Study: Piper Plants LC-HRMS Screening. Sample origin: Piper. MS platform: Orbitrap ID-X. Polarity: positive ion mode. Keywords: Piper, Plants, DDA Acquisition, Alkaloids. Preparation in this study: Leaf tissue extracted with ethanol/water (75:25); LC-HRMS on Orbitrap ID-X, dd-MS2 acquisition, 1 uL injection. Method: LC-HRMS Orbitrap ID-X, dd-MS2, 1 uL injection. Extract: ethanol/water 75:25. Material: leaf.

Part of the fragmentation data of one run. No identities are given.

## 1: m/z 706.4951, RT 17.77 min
STRONG: 439.210; 495.274; 551.338
MEDIUM: 283.268; 493.258; 549.323; 607.398
WEAK: 93.020; 117.962; 383.147; 409.231; 495.189; 519.335

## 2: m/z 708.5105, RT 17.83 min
STRONG: 439.214; 495.277; 551.341
MEDIUM: 383.150; 495.189; 607.406
WEAK: 327.085; 439.139; 495.106; 495.152; 496.280; 497.284; 551.193; 551.236

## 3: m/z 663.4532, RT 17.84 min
STRONG: 439.203; 495.265
MEDIUM: 383.140; 551.327
WEAK: 327.078

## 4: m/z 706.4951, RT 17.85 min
STRONG: 439.211; 495.274; 551.338
WEAK: 383.147; 495.102; 495.148; 495.188; 607.401

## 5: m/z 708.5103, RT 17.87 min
STRONG: 439.211; 495.274; 551.338
MEDIUM: 607.401
WEAK: 327.082; 383.148; 495.147; 495.189; 496.277; 497.279; 551.233; 553.346

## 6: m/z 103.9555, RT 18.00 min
STRONG: 58.065; 60.081
MEDIUM: 62.929

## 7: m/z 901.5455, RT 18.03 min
STRONG: 545.222; 563.233; 573.218; 605.244; 622.247; 623.255
MEDIUM: 499.217; 517.227; 529.227; 555.207; 562.224
WEAK: 527.212; 535.236; 561.219

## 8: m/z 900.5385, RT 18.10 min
STRONG: 517.223; 561.213; 593.239; 621.234
MEDIUM: 489.193; 515.208; 516.214; 535.232; 545.218; 548.205; 549.224; 562.221; 563.230; 622.243

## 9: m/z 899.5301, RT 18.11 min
STRONG: 517.224; 561.214; 593.240; 620.227; 621.236
MEDIUM: 458.293; 460.224; 515.205; 516.219; 534.228; 548.205; 560.206; 562.236; 621.333

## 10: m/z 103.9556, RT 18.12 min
STRONG: 60.081; 62.929
MEDIUM: 58.065
WEAK: 58.899

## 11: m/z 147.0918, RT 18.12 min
STRONG: 64.927
MEDIUM: 105.954; 123.965; 147.093
WEAK: 79.054

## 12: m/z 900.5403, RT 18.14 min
STRONG: 517.223; 561.212; 593.239; 621.233
MEDIUM: 489.193; 515.207; 516.214; 533.219; 535.232; 545.217; 548.205; 562.220; 563.229; 622.239

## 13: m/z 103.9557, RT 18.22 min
STRONG: 60.081; 62.929
MEDIUM: 58.065; 59.073

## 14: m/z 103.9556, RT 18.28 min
STRONG: 60.081; 62.929
MEDIUM: 58.065
WEAK: 59.073

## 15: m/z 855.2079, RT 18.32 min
STRONG: 519.293; 787.532; 855.206
MEDIUM: 224.171; 287.009; 357.066; 423.247; 509.308

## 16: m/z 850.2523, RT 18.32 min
STRONG: 91.057; 149.045; 223.064; 268.978; 281.051; 285.010; 299.062; 341.018; 355.069; 359.028
MEDIUM: 167.056; 225.043; 250.054; 344.975

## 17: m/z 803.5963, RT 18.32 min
STRONG: 187.037; 639.546
MEDIUM: 803.585
WEAK: 136.163; 229.181; 519.291; 525.340; 579.601; 621.535; 640.208; 766.130

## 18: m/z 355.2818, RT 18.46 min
STRONG: 214.873; 218.868; 242.868; 290.890; 308.900
MEDIUM: 186.878; 196.862; 200.894; 202.873; 204.889; 218.905; 230.869; 258.862; 272.880

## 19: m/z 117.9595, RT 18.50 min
STRONG: 58.065; 59.073
MEDIUM: 76.933
WEAK: 55.054; 59.930; 72.080; 94.943; 95.049; 115.964

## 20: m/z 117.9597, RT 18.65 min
STRONG: 58.065; 59.073
MEDIUM: 76.933
WEAK: 59.930; 70.065; 72.937; 94.943; 95.049

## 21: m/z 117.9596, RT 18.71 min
STRONG: 58.065; 59.073
MEDIUM: 59.930; 76.933; 94.943
WEAK: 72.937; 95.049

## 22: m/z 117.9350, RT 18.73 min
STRONG: 58.065; 59.073
MEDIUM: 59.930; 76.933; 94.943
WEAK: 55.934; 57.935; 72.937

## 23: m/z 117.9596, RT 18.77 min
STRONG: 58.065; 59.073
MEDIUM: 59.930; 76.933; 94.943
WEAK: 57.935; 72.937

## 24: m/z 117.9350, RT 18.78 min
STRONG: 58.065; 59.073
MEDIUM: 59.930; 76.933; 94.944
WEAK: 55.935; 57.935; 72.937; 90.948

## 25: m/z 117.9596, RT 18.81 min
STRONG: 58.065; 59.073; 76.933
MEDIUM: 59.930; 94.943
WEAK: 55.934; 57.935; 72.937; 90.947

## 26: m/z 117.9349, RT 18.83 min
STRONG: 58.065; 59.073
MEDIUM: 59.930; 76.933; 94.943
WEAK: 55.934; 57.935; 72.937

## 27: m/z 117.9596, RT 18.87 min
STRONG: 58.065; 59.073
MEDIUM: 59.930; 76.933; 94.943
WEAK: 57.935; 72.937

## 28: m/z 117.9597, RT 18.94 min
STRONG: 58.065; 59.073; 76.933
MEDIUM: 59.930; 94.943
WEAK: 57.935; 72.937; 75.945

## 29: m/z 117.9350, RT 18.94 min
STRONG: 58.065; 59.073; 76.933
MEDIUM: 59.930; 94.943
WEAK: 57.935; 72.937; 75.945; 90.948

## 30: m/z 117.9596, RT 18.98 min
STRONG: 58.065; 59.073
MEDIUM: 59.930; 76.933; 94.943
WEAK: 57.935; 72.937; 75.945

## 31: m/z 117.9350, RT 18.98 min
STRONG: 58.065; 59.073
MEDIUM: 59.930; 76.933; 94.943
WEAK: 55.934; 57.935; 72.937; 75.945

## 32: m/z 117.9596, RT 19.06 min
STRONG: 58.065; 59.073
MEDIUM: 59.930; 76.933; 94.943
WEAK: 57.935; 72.937

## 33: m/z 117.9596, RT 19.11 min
STRONG: 58.065; 59.073
MEDIUM: 59.930; 76.933; 94.943
WEAK: 57.935; 72.937; 75.945

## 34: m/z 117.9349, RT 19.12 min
STRONG: 58.065; 59.073
MEDIUM: 59.930; 76.933; 94.943
WEAK: 57.935; 72.937; 75.945

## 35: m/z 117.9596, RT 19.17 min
STRONG: 58.065; 59.073
MEDIUM: 59.930; 76.933; 94.943
WEAK: 57.935; 72.937; 75.945

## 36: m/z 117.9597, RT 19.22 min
STRONG: 58.065; 59.073
MEDIUM: 59.930; 76.933; 94.943
WEAK: 57.935; 72.937

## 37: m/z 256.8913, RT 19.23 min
STRONG: 131.049; 153.018
MEDIUM: 55.934; 103.054; 107.048; 203.883; 242.169
WEAK: 67.037; 86.070; 95.965; 124.998; 185.873; 206.810
